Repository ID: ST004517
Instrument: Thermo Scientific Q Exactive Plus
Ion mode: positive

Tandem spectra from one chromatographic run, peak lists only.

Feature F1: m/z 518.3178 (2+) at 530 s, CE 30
```text
73.0290 / 12;
80.0549 / 10;
87.0443 / 44;
89.0599 / 100;
90.0634 / 5;
102.0674 / 6;
103.0391 / 80;
103.0755 / 8;
124.0813 / 5;
131.0706 / 10;
133.0861 / 65;
147.0654 / 10;
177.1125 / 21;
191.0922 / 6;
221.1391 / 12;
229.6523 / 5;
235.1184 / 6;
236.6421 / 6;
258.6550 / 5;
501.2943 / 6;
509.8058 / 18;
510.3061 / 9
```

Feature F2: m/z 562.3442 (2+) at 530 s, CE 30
```text
80.0548 / 6;
87.0443 / 47;
89.0599 / 100;
102.0678 / 8;
103.0391 / 64;
131.0704 / 14;
133.0861 / 67;
147.0655 / 13;
175.0970 / 6;
177.1125 / 23;
191.0916 / 7;
207.6390 / 7;
221.1392 / 12;
229.6520 / 8;
243.1507 / 7;
251.6652 / 9;
258.6533 / 6;
536.3145 / 6;
544.8276 / 15;
545.3234 / 8;
553.8320 / 9;
562.3459 / 14
```

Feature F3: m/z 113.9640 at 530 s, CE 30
```text
59.7853 / 19;
61.7868 / 20;
68.1958 / 100;
68.1999 / 51;
93.5635 / 22;
97.4230 / 59;
97.4285 / 22;
110.9056 / 21
```

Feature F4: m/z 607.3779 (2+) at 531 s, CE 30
```text
87.0444 / 100;
89.0600 / 69;
97.4226 / 5;
102.0678 / 7;
113.0602 / 6;
117.0915 / 5;
131.0707 / 10;
133.0863 / 51;
175.0975 / 5;
177.1126 / 17;
221.1390 / 6;
228.6444 / 10;
229.6531 / 9;
250.6571 / 6;
272.6696 / 5;
273.6787 / 5;
359.1607 / 5;
580.8549 / 11;
581.3548 / 6;
589.8584 / 8;
590.3638 / 5;
607.3868 / 14
```

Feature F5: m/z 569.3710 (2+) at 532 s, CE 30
```text
80.0550 / 6;
87.0443 / 29;
89.0600 / 100;
90.0633 / 3;
102.0677 / 4;
103.0391 / 9;
117.0911 / 4;
131.0706 / 7;
133.0861 / 61;
134.0894 / 4;
175.0974 / 4;
177.1124 / 23;
199.1265 / 5;
221.1388 / 10;
243.1527 / 3;
283.1756 / 3;
560.8572 / 16;
561.3572 / 8;
569.3736 / 14;
1075.6458 / 5;
1092.6744 / 15;
1093.6831 / 6
```

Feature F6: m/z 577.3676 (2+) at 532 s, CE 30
```text
80.0549 / 7;
87.0443 / 20;
89.0600 / 100;
90.0634 / 4;
102.0677 / 10;
131.0706 / 5;
133.0862 / 63;
177.1126 / 21;
199.1263 / 5;
207.6391 / 4;
221.1390 / 13;
229.6523 / 8;
243.1523 / 6;
251.6650 / 9;
265.1641 / 4;
273.6781 / 4;
538.3272 / 6;
546.8420 / 14;
547.3441 / 6;
560.3474 / 4;
568.8548 / 10;
569.3564 / 5
```

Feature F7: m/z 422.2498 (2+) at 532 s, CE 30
```text
59.0499 / 28;
73.0290 / 100;
87.0443 / 45;
89.0599 / 79;
103.0391 / 37;
103.0754 / 22;
109.0574 / 9;
117.0549 / 7;
131.0702 / 9;
133.0860 / 38;
147.0657 / 7;
147.1021 / 6;
175.0970 / 6;
177.1121 / 14;
199.1258 / 6;
221.1388 / 6;
382.2192 / 13;
382.7223 / 6;
391.2264 / 6;
404.7315 / 24;
405.2315 / 12;
422.2506 / 6
```

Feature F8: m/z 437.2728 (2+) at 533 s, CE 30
```text
67.8331 / 6;
67.8372 / 5;
73.0290 / 100;
73.0655 / 5;
80.0550 / 12;
87.0444 / 15;
89.0599 / 92;
97.4250 / 6;
102.0678 / 10;
124.0809 / 6;
133.0861 / 51;
155.0997 / 5;
177.1125 / 20;
199.1256 / 8;
221.1389 / 13;
229.6527 / 4;
243.1522 / 6;
406.2489 / 25;
406.7510 / 8;
414.7627 / 11;
415.2664 / 5;
428.7611 / 5
```

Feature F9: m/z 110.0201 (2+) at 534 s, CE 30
```text
61.6879 / 11;
67.9409 / 100;
97.4230 / 34;
135.9658 / 11;
142.1611 / 12;
150.2578 / 12;
193.1169 / 12
```

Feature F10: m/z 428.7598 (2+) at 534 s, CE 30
```text
68.4896 / 6;
73.0290 / 100;
73.0654 / 4;
80.0548 / 11;
87.0442 / 17;
89.0599 / 90;
97.4256 / 4;
101.0597 / 9;
102.0679 / 9;
117.0549 / 4;
124.0808 / 5;
133.0860 / 51;
155.0992 / 5;
177.1122 / 19;
199.1253 / 9;
205.1076 / 5;
221.1381 / 12;
243.1522 / 5;
265.1652 / 4;
304.1188 / 4;
406.2495 / 7;
406.7500 / 4
```

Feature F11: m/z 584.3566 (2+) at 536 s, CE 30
```text
87.0443 / 56;
89.0600 / 100;
102.0679 / 7;
103.0391 / 68;
131.0703 / 11;
133.0861 / 71;
147.0656 / 14;
175.0969 / 6;
177.1125 / 25;
191.0912 / 8;
199.1259 / 6;
207.6392 / 7;
221.1394 / 10;
229.6519 / 10;
243.1522 / 8;
251.6650 / 11;
273.6778 / 6;
280.6688 / 6;
566.8385 / 19;
567.3391 / 12;
575.8445 / 16;
584.3586 / 20
```

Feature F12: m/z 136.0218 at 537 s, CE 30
```text
79.8522 / 35;
86.1646 / 41;
89.4381 / 31;
99.1485 / 32;
115.8287 / 42;
136.0217 / 100
```

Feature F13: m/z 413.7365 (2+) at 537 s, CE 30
```text
59.0499 / 16;
73.0290 / 100;
80.0549 / 6;
87.0443 / 51;
89.0599 / 94;
90.0631 / 4;
102.0677 / 7;
103.0390 / 25;
103.0754 / 3;
107.0704 / 4;
117.0548 / 7;
117.0913 / 6;
124.0807 / 4;
131.0704 / 9;
133.0860 / 61;
155.0987 / 4;
175.0967 / 4;
177.1125 / 18;
199.1253 / 8;
206.1145 / 5;
221.1386 / 9;
547.3316 / 4
```

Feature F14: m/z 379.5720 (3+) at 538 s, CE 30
```text
80.0549 / 20;
87.0443 / 17;
89.0599 / 100;
90.0633 / 4;
102.0677 / 20;
124.0809 / 16;
131.0702 / 3;
133.0861 / 71;
134.0896 / 4;
146.0939 / 4;
155.0994 / 14;
164.1049 / 3;
168.1071 / 3;
177.1125 / 40;
199.1254 / 14;
199.6278 / 3;
221.1389 / 14;
243.1520 / 3;
265.1649 / 3;
283.1754 / 4;
327.2030 / 4;
547.3324 / 3
```

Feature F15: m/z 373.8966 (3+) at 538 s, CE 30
```text
80.0548 / 28;
80.5566 / 2;
87.0443 / 15;
89.0599 / 100;
90.0632 / 4;
102.0677 / 21;
111.0729 / 3;
124.0808 / 15;
130.0869 / 3;
131.0705 / 4;
133.0861 / 77;
134.0897 / 4;
135.1171 / 3;
146.0941 / 7;
153.5992 / 3;
155.0993 / 12;
164.1050 / 5;
177.1124 / 30;
199.1256 / 5;
221.1389 / 7;
239.1492 / 3;
283.1751 / 4
```

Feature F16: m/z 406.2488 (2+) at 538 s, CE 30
```text
58.0420 / 7;
67.8778 / 9;
73.0290 / 25;
73.0654 / 3;
80.0548 / 17;
87.0443 / 14;
89.0599 / 100;
90.0631 / 3;
97.4255 / 4;
102.0676 / 14;
107.0705 / 3;
124.0809 / 4;
133.0860 / 55;
134.0897 / 3;
146.0941 / 4;
155.0993 / 7;
177.1124 / 31;
199.1253 / 12;
199.6268 / 3;
221.1389 / 11;
265.1655 / 3;
283.1766 / 3
```

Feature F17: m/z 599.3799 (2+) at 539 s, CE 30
```text
87.0442 / 20;
89.0599 / 100;
102.0676 / 10;
117.0912 / 5;
124.0808 / 6;
131.0704 / 6;
133.0860 / 68;
155.0989 / 4;
177.1124 / 25;
199.1255 / 7;
207.6388 / 5;
221.1388 / 14;
229.6518 / 8;
243.1515 / 6;
251.6652 / 8;
273.6782 / 4;
568.8549 / 11;
569.3558 / 4;
582.3560 / 4;
590.8675 / 16;
591.3690 / 8;
599.3844 / 9
```

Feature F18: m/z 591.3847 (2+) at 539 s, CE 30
```text
87.0443 / 28;
89.0599 / 100;
90.0632 / 5;
102.0680 / 5;
103.0390 / 9;
117.0910 / 5;
131.0704 / 5;
133.0860 / 77;
134.0895 / 4;
175.0970 / 4;
177.1124 / 30;
199.1254 / 6;
221.1387 / 13;
229.6529 / 4;
243.1514 / 5;
265.1648 / 3;
582.8700 / 14;
583.3706 / 4;
591.3909 / 15;
1119.6744 / 4;
1136.7009 / 12;
1137.7065 / 5
```

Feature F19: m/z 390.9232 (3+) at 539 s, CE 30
```text
87.0444 / 6;
89.0599 / 30;
102.0675 / 5;
103.0391 / 3;
124.0809 / 4;
133.0860 / 28;
149.0236 / 100;
155.0992 / 5;
167.0341 / 19;
177.1124 / 15;
199.1256 / 7;
221.1389 / 8;
243.1519 / 4;
279.1604 / 3;
379.9042 / 2;
503.3078 / 2;
547.3329 / 2
```

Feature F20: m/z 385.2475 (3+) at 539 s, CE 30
```text
80.0549 / 17;
87.0443 / 22;
89.0599 / 100;
90.0631 / 6;
97.4266 / 22;
102.0676 / 17;
103.0389 / 5;
124.0810 / 10;
131.0705 / 6;
133.0860 / 76;
134.0893 / 5;
146.0941 / 6;
155.0991 / 7;
164.1044 / 7;
177.1123 / 35;
199.1253 / 17;
221.1395 / 20;
243.1523 / 5;
265.1657 / 6;
327.2017 / 5;
459.2747 / 5;
503.3116 / 4
```

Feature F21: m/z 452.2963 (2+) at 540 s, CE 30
```text
67.8252 / 17;
67.8293 / 10;
73.0290 / 20;
73.0655 / 5;
80.0548 / 5;
87.0444 / 12;
89.0599 / 100;
90.0633 / 4;
97.4250 / 16;
102.0678 / 4;
103.0755 / 67;
117.0912 / 5;
133.0860 / 54;
134.0890 / 4;
147.1018 / 21;
164.0709 / 8;
177.1121 / 24;
221.1389 / 10;
236.6595 / 8;
311.1399 / 14;
443.7852 / 31;
444.2857 / 16
```

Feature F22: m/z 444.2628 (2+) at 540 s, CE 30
```text
68.0164 / 9;
73.0290 / 100;
73.0654 / 6;
87.0443 / 50;
89.0599 / 75;
97.4244 / 6;
103.0391 / 38;
103.0755 / 22;
109.0576 / 7;
117.0548 / 6;
129.0550 / 6;
131.0705 / 8;
133.0861 / 40;
147.0653 / 8;
177.1129 / 14;
205.1080 / 6;
221.1391 / 6;
243.6502 / 8;
404.2345 / 10;
426.7447 / 26;
427.2468 / 10;
444.2599 / 7
```

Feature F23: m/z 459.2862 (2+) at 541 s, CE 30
```text
73.0290 / 100;
73.0655 / 5;
80.0549 / 8;
87.0442 / 18;
89.0599 / 92;
102.0682 / 8;
124.0807 / 5;
133.0861 / 52;
177.1125 / 18;
180.1024 / 14;
199.1255 / 8;
205.1072 / 5;
221.1387 / 11;
229.6514 / 5;
243.1524 / 6;
303.1710 / 11;
334.1414 / 10;
428.2635 / 19;
428.7632 / 9;
436.7763 / 13;
437.2767 / 6;
450.7758 / 6
```

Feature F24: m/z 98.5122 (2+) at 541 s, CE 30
```text
55.0549 / 14;
56.0501 / 7;
57.0341 / 10;
57.9355 / 14;
58.3166 / 7;
59.7638 / 7;
63.0688 / 7;
67.9047 / 49;
67.9087 / 10;
70.0659 / 18;
71.0499 / 8;
72.9377 / 18;
79.0547 / 35;
81.0702 / 100;
87.0043 / 26;
97.0097 / 9;
113.9639 / 23;
115.9648 / 7;
116.9950 / 11;
131.9743 / 14;
132.2155 / 7;
193.0276 / 7
```

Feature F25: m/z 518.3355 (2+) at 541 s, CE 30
```text
73.0290 / 13;
80.0549 / 7;
87.0442 / 16;
89.0599 / 76;
97.4238 / 5;
102.0677 / 13;
124.0811 / 7;
133.0861 / 49;
149.0237 / 12;
177.1123 / 21;
193.0498 / 88;
199.1253 / 8;
221.1391 / 15;
229.6524 / 12;
237.0763 / 100;
243.1519 / 8;
251.6651 / 11;
273.6799 / 6;
281.1025 / 7;
325.1286 / 6;
463.2911 / 6;
509.8251 / 7
```

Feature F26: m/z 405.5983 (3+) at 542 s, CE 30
```text
87.0444 / 20;
89.0599 / 100;
102.0677 / 16;
124.0808 / 10;
131.0704 / 6;
133.0860 / 94;
146.0942 / 7;
155.0992 / 13;
177.1124 / 52;
199.1255 / 26;
199.6274 / 7;
221.1388 / 38;
229.6524 / 6;
243.1516 / 16;
265.1654 / 7;
283.1755 / 7;
388.5736 / 8;
394.2476 / 14;
394.5807 / 9;
459.2819 / 6;
503.3088 / 8;
547.3334 / 7
```

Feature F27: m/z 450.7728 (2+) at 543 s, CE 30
```text
68.1889 / 4;
73.0289 / 100;
73.0655 / 4;
74.0326 / 3;
80.0547 / 8;
87.0443 / 14;
89.0599 / 88;
102.0675 / 12;
107.0706 / 4;
117.0549 / 4;
124.0809 / 5;
133.0860 / 48;
146.0943 / 3;
155.0996 / 3;
177.1123 / 21;
199.1248 / 8;
205.1073 / 6;
221.1392 / 12;
221.6395 / 3;
228.1469 / 3;
243.1509 / 6;
428.2618 / 7
```

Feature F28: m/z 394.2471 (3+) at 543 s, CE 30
```text
87.0442 / 15;
89.0599 / 100;
97.4234 / 3;
102.0676 / 26;
111.0729 / 3;
124.0808 / 14;
131.0704 / 3;
133.0860 / 81;
134.0896 / 4;
146.0937 / 5;
155.0990 / 15;
164.1042 / 5;
168.1072 / 4;
177.1123 / 38;
199.1256 / 14;
199.6274 / 4;
221.1387 / 16;
221.6409 / 5;
243.1516 / 5;
265.1646 / 4;
283.1761 / 6;
503.3067 / 4
```

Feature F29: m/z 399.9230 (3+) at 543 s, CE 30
```text
87.0442 / 16;
89.0599 / 100;
90.0634 / 4;
97.4235 / 4;
102.0677 / 16;
124.0807 / 15;
131.0708 / 5;
133.0860 / 87;
134.0894 / 5;
146.0934 / 5;
155.0992 / 12;
164.1053 / 4;
177.1123 / 45;
199.1254 / 22;
221.1388 / 31;
221.6413 / 4;
243.1521 / 10;
265.1640 / 6;
283.1765 / 5;
327.2021 / 4;
503.3060 / 5;
547.3292 / 5
```

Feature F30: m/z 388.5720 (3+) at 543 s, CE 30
```text
87.0443 / 15;
89.0599 / 100;
90.0633 / 4;
97.4243 / 3;
102.0677 / 28;
102.5695 / 2;
111.0731 / 3;
124.0809 / 17;
131.0705 / 3;
133.0861 / 77;
134.0894 / 4;
146.0940 / 7;
155.0995 / 10;
164.1047 / 6;
168.1071 / 2;
177.1125 / 39;
177.6139 / 2;
199.1254 / 9;
221.1391 / 10;
239.1496 / 3;
283.1754 / 6;
327.2009 / 3
```

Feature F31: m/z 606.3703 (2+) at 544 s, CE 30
```text
87.0443 / 46;
89.0599 / 100;
102.0678 / 5;
103.0391 / 67;
131.0705 / 10;
133.0861 / 66;
147.0653 / 11;
177.1125 / 22;
199.1258 / 5;
207.6386 / 6;
221.1387 / 13;
229.6521 / 7;
243.1518 / 6;
251.6647 / 9;
258.6547 / 6;
359.1604 / 9;
575.8428 / 6;
588.8521 / 18;
589.3650 / 8;
597.8577 / 11;
598.3624 / 5;
606.3713 / 20
```

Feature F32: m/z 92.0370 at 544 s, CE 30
```text
52.0188 / 50;
70.6305 / 44;
89.0023 / 100
```

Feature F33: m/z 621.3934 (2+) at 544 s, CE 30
```text
87.0443 / 23;
89.0599 / 100;
97.4250 / 5;
102.0679 / 8;
117.0907 / 4;
131.0704 / 6;
133.0861 / 74;
177.1125 / 29;
199.1258 / 6;
207.6391 / 5;
221.1388 / 14;
229.6525 / 8;
243.1522 / 6;
251.6650 / 10;
265.1660 / 4;
273.6783 / 7;
582.3556 / 6;
590.8688 / 12;
591.3715 / 5;
612.8809 / 21;
613.3848 / 6;
621.3890 / 15
```

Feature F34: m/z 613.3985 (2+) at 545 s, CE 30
```text
86.0605 / 4;
87.0443 / 28;
89.0599 / 100;
102.0677 / 5;
103.0393 / 9;
117.0913 / 4;
124.0808 / 3;
131.0705 / 7;
133.0861 / 68;
134.0895 / 3;
175.0970 / 4;
177.1123 / 23;
199.1263 / 5;
221.1389 / 9;
229.6526 / 4;
586.3601 / 3;
604.8840 / 15;
605.3868 / 7;
613.3971 / 22;
1163.6910 / 3;
1180.7289 / 12;
1181.7361 / 4
```

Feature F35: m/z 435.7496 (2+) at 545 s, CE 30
```text
73.0290 / 100;
73.0653 / 4;
80.0546 / 9;
87.0442 / 36;
89.0598 / 92;
90.0630 / 4;
103.0390 / 33;
103.0753 / 5;
117.0544 / 10;
124.0812 / 4;
131.0706 / 7;
133.0860 / 51;
147.0654 / 3;
155.0994 / 5;
175.0969 / 4;
177.1126 / 19;
199.1252 / 5;
205.1071 / 3;
221.1392 / 8;
235.1184 / 4;
243.1534 / 5;
413.2396 / 4
```

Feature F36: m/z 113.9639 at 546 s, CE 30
```text
62.9748 / 24;
66.5671 / 26;
68.1131 / 95;
68.1171 / 93;
97.4258 / 100
```

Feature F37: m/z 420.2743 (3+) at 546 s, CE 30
```text
87.0443 / 19;
89.0599 / 100;
97.4237 / 6;
102.0676 / 20;
124.0811 / 11;
133.0861 / 87;
134.0896 / 5;
146.0942 / 6;
155.0994 / 11;
177.1125 / 48;
199.1255 / 23;
221.1391 / 30;
221.6405 / 7;
229.6525 / 6;
243.1521 / 16;
265.1646 / 9;
283.1754 / 5;
296.1425 / 5;
408.9242 / 14;
409.2566 / 10;
547.3357 / 6;
591.3597 / 5
```

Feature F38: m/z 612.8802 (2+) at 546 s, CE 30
```text
87.0443 / 25;
89.0599 / 100;
102.0677 / 5;
103.0392 / 9;
117.0912 / 5;
124.0811 / 3;
131.0707 / 5;
133.0861 / 68;
134.0894 / 3;
155.0995 / 3;
175.0970 / 3;
177.1124 / 28;
199.1254 / 9;
207.6393 / 5;
221.1389 / 14;
229.6519 / 7;
243.1516 / 7;
251.6656 / 5;
265.1648 / 5;
283.1757 / 4;
612.8776 / 3;
872.5449 / 3
```

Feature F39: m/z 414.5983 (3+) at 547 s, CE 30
```text
87.0443 / 22;
89.0599 / 100;
97.4264 / 5;
102.0677 / 20;
124.0812 / 10;
131.0705 / 5;
133.0861 / 80;
134.0892 / 5;
146.0941 / 6;
155.0992 / 11;
164.1043 / 6;
177.1125 / 47;
199.1257 / 20;
199.6272 / 4;
221.1387 / 25;
221.6402 / 5;
229.6518 / 4;
243.1521 / 8;
265.1648 / 4;
283.1749 / 6;
547.3322 / 4;
591.3577 / 4
```

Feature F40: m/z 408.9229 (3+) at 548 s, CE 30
```text
87.0443 / 16;
89.0599 / 100;
90.0631 / 4;
97.4241 / 4;
102.0677 / 21;
124.0809 / 14;
131.0706 / 4;
133.0861 / 79;
134.0895 / 4;
146.0942 / 6;
155.0995 / 13;
164.1055 / 7;
175.0969 / 4;
177.1124 / 43;
199.1257 / 17;
221.1389 / 22;
243.1522 / 6;
265.1651 / 4;
283.1754 / 5;
334.2138 / 4;
352.2244 / 8;
547.3351 / 3
```

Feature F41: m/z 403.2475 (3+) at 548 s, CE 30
```text
87.0443 / 15;
89.0599 / 100;
90.0632 / 5;
97.4271 / 3;
102.0677 / 26;
102.5695 / 3;
111.0731 / 3;
117.0913 / 3;
124.0808 / 15;
131.0708 / 3;
133.0861 / 82;
134.0898 / 3;
146.0941 / 10;
153.5996 / 3;
155.0994 / 12;
164.1050 / 4;
168.1072 / 3;
177.1124 / 39;
178.1157 / 3;
199.1256 / 13;
221.1393 / 11;
283.1764 / 5
```

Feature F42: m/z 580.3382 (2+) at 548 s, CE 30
```text
87.0443 / 23;
89.0599 / 38;
103.0395 / 3;
109.0574 / 5;
129.0544 / 5;
131.0702 / 5;
133.0861 / 25;
149.0237 / 11;
153.0838 / 4;
175.0967 / 5;
177.1125 / 12;
193.0498 / 81;
194.0535 / 3;
221.1380 / 3;
237.0763 / 100;
238.0797 / 5;
281.1027 / 8;
325.1305 / 5;
369.1551 / 4;
545.2644 / 4;
563.2714 / 32;
564.2745 / 5
```

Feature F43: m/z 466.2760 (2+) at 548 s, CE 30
```text
67.8119 / 9;
73.0290 / 100;
87.0443 / 45;
89.0599 / 62;
103.0390 / 38;
103.0754 / 13;
109.0572 / 8;
117.0552 / 6;
131.0708 / 6;
133.0860 / 35;
147.0650 / 7;
147.1022 / 5;
177.1123 / 11;
191.0922 / 6;
205.1083 / 7;
221.1395 / 5;
243.6497 / 8;
426.2460 / 5;
434.7613 / 5;
435.2549 / 6;
448.7567 / 23;
449.2584 / 9
```

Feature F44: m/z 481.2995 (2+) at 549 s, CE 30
```text
67.8237 / 8;
73.0290 / 100;
80.0549 / 9;
87.0443 / 16;
89.0599 / 94;
90.0631 / 5;
102.0677 / 10;
117.0546 / 5;
124.0812 / 7;
133.0861 / 53;
177.1125 / 20;
199.1255 / 9;
205.1078 / 5;
221.1389 / 11;
229.6523 / 5;
243.1522 / 6;
251.6661 / 5;
450.2757 / 16;
450.7773 / 5;
458.7885 / 15;
459.2908 / 9;
472.7883 / 5
```

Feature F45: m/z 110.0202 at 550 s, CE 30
```text
60.6570 / 12;
67.7810 / 100;
76.5939 / 8;
91.3647 / 9;
97.4264 / 49
```

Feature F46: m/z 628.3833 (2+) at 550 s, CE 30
```text
87.0443 / 53;
89.0599 / 100;
102.0680 / 7;
103.0391 / 72;
117.0910 / 6;
124.0808 / 6;
131.0706 / 12;
133.0861 / 70;
147.0654 / 16;
155.0988 / 6;
177.1125 / 25;
191.0915 / 8;
199.1258 / 6;
207.6390 / 6;
221.1388 / 14;
229.6522 / 8;
251.6654 / 9;
273.6792 / 7;
610.8649 / 24;
611.3656 / 12;
619.8715 / 12;
628.3844 / 37
```

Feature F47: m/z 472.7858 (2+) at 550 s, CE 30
```text
73.0290 / 100;
73.0654 / 5;
80.0548 / 10;
87.0443 / 14;
89.0599 / 95;
101.0598 / 5;
102.0677 / 13;
103.0393 / 3;
117.0547 / 5;
124.0807 / 8;
131.0706 / 4;
133.0861 / 54;
155.0992 / 5;
177.1129 / 21;
199.1255 / 10;
205.1076 / 4;
206.1343 / 3;
207.6392 / 3;
221.1390 / 15;
229.6523 / 4;
243.1520 / 6;
450.2766 / 6
```

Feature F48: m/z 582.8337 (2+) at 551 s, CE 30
```text
87.0443 / 48;
89.0599 / 100;
103.0391 / 94;
103.0755 / 7;
117.0912 / 5;
131.0706 / 13;
133.0861 / 71;
147.0657 / 11;
175.0965 / 7;
177.1124 / 25;
191.0920 / 6;
193.0498 / 12;
194.0535 / 6;
195.0553 / 5;
199.1256 / 8;
221.1385 / 10;
235.1173 / 6;
237.0763 / 15;
238.0794 / 14;
239.0816 / 9;
258.6547 / 5;
565.2757 / 7
```

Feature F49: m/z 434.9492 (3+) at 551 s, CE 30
```text
97.4277 / 6;
102.0677 / 26;
103.0392 / 11;
117.0550 / 10;
124.0809 / 10;
131.0702 / 8;
133.0861 / 100;
134.0898 / 6;
146.0942 / 9;
155.0993 / 13;
177.1124 / 60;
199.1253 / 30;
207.6393 / 7;
221.1388 / 39;
221.6403 / 6;
229.6520 / 10;
243.1519 / 12;
251.6648 / 6;
265.1656 / 9;
423.5982 / 16;
423.9312 / 10;
547.3331 / 7
```

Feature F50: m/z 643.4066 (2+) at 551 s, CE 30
```text
89.0599 / 100;
102.0679 / 9;
117.0914 / 5;
124.0806 / 6;
131.0706 / 6;
133.0860 / 83;
155.0993 / 5;
177.1124 / 33;
199.1258 / 6;
207.6389 / 6;
221.1391 / 14;
229.6522 / 10;
243.1519 / 9;
251.6650 / 12;
273.6781 / 7;
295.6926 / 6;
612.8788 / 10;
626.3832 / 5;
634.8943 / 27;
635.3953 / 12;
643.4073 / 23;
960.5914 / 5
```

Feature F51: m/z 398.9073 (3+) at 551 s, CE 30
```text
87.0443 / 41;
89.0599 / 100;
97.4224 / 8;
101.0602 / 8;
102.0678 / 18;
103.0391 / 45;
103.0754 / 7;
111.0442 / 6;
124.0808 / 12;
126.0221 / 9;
129.0551 / 11;
131.0704 / 18;
133.0861 / 70;
146.0942 / 8;
147.0658 / 12;
155.0995 / 9;
175.0966 / 6;
177.1125 / 38;
199.1257 / 9;
221.1393 / 24;
243.1523 / 9;
255.1958 / 9
```

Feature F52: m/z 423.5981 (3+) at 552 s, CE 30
```text
89.0599 / 100;
90.0634 / 4;
97.4234 / 5;
102.0675 / 24;
103.0391 / 3;
111.0732 / 3;
117.0912 / 4;
124.0809 / 9;
131.0707 / 5;
133.0860 / 80;
134.0891 / 3;
146.0941 / 6;
155.0995 / 11;
164.1051 / 5;
168.1068 / 3;
177.1123 / 40;
178.1158 / 3;
199.1254 / 19;
221.1387 / 22;
221.6397 / 4;
243.1517 / 8;
283.1752 / 4
```

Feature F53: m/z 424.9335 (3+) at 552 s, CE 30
```text
89.0599 / 100;
97.4254 / 8;
102.0675 / 20;
103.0389 / 50;
109.0574 / 10;
124.0808 / 11;
129.0548 / 7;
131.0707 / 12;
133.0859 / 93;
134.0891 / 7;
147.0653 / 13;
155.0994 / 10;
175.0970 / 9;
177.1122 / 44;
191.0916 / 7;
199.1252 / 15;
221.1386 / 21;
229.6526 / 7;
243.1515 / 8;
265.1645 / 6;
407.5814 / 13;
407.9124 / 13
```

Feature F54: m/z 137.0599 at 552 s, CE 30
```text
68.1437 / 100;
71.7851 / 14;
97.4216 / 17;
97.4268 / 35;
117.6738 / 15;
122.0414 / 14;
137.0601 / 50
```

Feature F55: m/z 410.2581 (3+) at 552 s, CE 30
```text
87.0443 / 29;
89.0599 / 100;
90.0634 / 5;
97.4231 / 7;
102.0676 / 14;
103.0390 / 51;
103.0756 / 8;
124.0807 / 13;
131.0704 / 7;
133.0860 / 73;
134.0894 / 6;
146.0946 / 4;
147.0657 / 6;
155.0986 / 6;
177.1122 / 34;
191.0917 / 4;
199.1257 / 10;
221.1384 / 13;
236.6425 / 4;
243.1522 / 9;
258.6538 / 4;
265.1657 / 5
```

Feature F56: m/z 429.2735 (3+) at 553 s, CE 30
```text
89.0598 / 100;
102.0676 / 22;
103.0391 / 4;
124.0808 / 12;
131.0702 / 5;
133.0860 / 93;
134.0892 / 5;
146.0941 / 6;
155.0992 / 13;
164.1049 / 5;
177.1123 / 49;
199.1256 / 22;
199.6271 / 4;
221.1386 / 29;
221.6403 / 5;
229.6528 / 5;
243.1518 / 11;
251.6657 / 5;
265.1647 / 6;
283.1758 / 6;
547.3336 / 4;
635.3838 / 4
```

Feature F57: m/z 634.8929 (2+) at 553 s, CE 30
```text
89.0598 / 100;
90.0630 / 3;
102.0676 / 8;
103.0390 / 7;
117.0911 / 6;
124.0806 / 5;
131.0703 / 6;
133.0860 / 82;
155.0990 / 4;
175.0968 / 3;
177.1122 / 32;
199.1254 / 8;
207.6387 / 6;
221.1387 / 18;
229.6521 / 8;
243.1520 / 9;
251.6651 / 6;
265.1653 / 4;
273.6777 / 4;
283.1760 / 4;
353.2167 / 3;
1004.6188 / 3
```

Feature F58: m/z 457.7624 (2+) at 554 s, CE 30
```text
67.8438 / 14;
73.0289 / 92;
73.0653 / 4;
80.0548 / 7;
87.0442 / 55;
89.0599 / 100;
102.0678 / 6;
103.0390 / 36;
103.0753 / 5;
109.0566 / 4;
117.0546 / 8;
124.0810 / 5;
131.0704 / 9;
133.0860 / 51;
147.0653 / 4;
177.1123 / 24;
199.1258 / 8;
205.1070 / 4;
207.6386 / 4;
221.1386 / 11;
243.1517 / 5;
265.1648 / 4
```

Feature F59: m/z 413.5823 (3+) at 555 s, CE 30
```text
87.0443 / 42;
89.0599 / 100;
102.0676 / 20;
103.0391 / 41;
103.0755 / 5;
109.0572 / 8;
117.0912 / 10;
124.0811 / 10;
129.0549 / 6;
131.0705 / 10;
133.0861 / 79;
134.0894 / 5;
146.0939 / 7;
155.0994 / 7;
168.1076 / 4;
177.1124 / 40;
184.1019 / 6;
199.1257 / 15;
221.1387 / 15;
235.1184 / 7;
243.1516 / 4;
397.2823 / 12
```

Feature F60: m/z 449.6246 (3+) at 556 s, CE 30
```text
102.0677 / 22;
103.0393 / 7;
117.0914 / 5;
124.0808 / 14;
133.0861 / 100;
134.0898 / 5;
146.0939 / 6;
155.0995 / 9;
164.1048 / 6;
175.0970 / 5;
177.1125 / 48;
199.1256 / 22;
207.6394 / 6;
221.1390 / 32;
221.6408 / 7;
229.6522 / 9;
243.1521 / 14;
251.6660 / 6;
265.1649 / 5;
438.2733 / 8;
438.6089 / 9;
547.3366 / 6
```

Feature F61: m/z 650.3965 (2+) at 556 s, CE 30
```text
102.0676 / 11;
103.0391 / 100;
117.0911 / 10;
124.0809 / 9;
131.0705 / 17;
133.0861 / 97;
147.0655 / 18;
177.1124 / 40;
191.0917 / 12;
207.6392 / 9;
221.1386 / 22;
229.6523 / 13;
236.6411 / 7;
243.1525 / 8;
251.6646 / 13;
273.6781 / 13;
295.6923 / 8;
632.8788 / 35;
633.3788 / 20;
641.8857 / 21;
642.3853 / 11;
650.3977 / 75
```

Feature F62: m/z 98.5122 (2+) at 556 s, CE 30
```text
55.0550 / 12;
57.9354 / 12;
68.1487 / 25;
68.1528 / 14;
70.0657 / 18;
71.0497 / 8;
72.9376 / 13;
79.0508 / 6;
79.0545 / 35;
81.0702 / 100;
81.9584 / 6;
86.3406 / 7;
87.0042 / 22;
90.9479 / 6;
97.0095 / 8;
113.9640 / 26;
115.9642 / 9;
131.9741 / 7;
150.8786 / 6;
152.8979 / 6;
170.5209 / 6
```

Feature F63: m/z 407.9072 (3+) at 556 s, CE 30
```text
87.0443 / 38;
89.0599 / 100;
102.0676 / 25;
103.0391 / 37;
103.0756 / 7;
124.0809 / 14;
129.0549 / 6;
131.0704 / 12;
133.0860 / 80;
134.0896 / 5;
146.0941 / 10;
147.0655 / 4;
155.0990 / 12;
164.1052 / 7;
168.1070 / 4;
175.0973 / 6;
177.1122 / 34;
184.1028 / 5;
199.1254 / 9;
221.1382 / 11;
283.1755 / 4;
352.2246 / 8
```
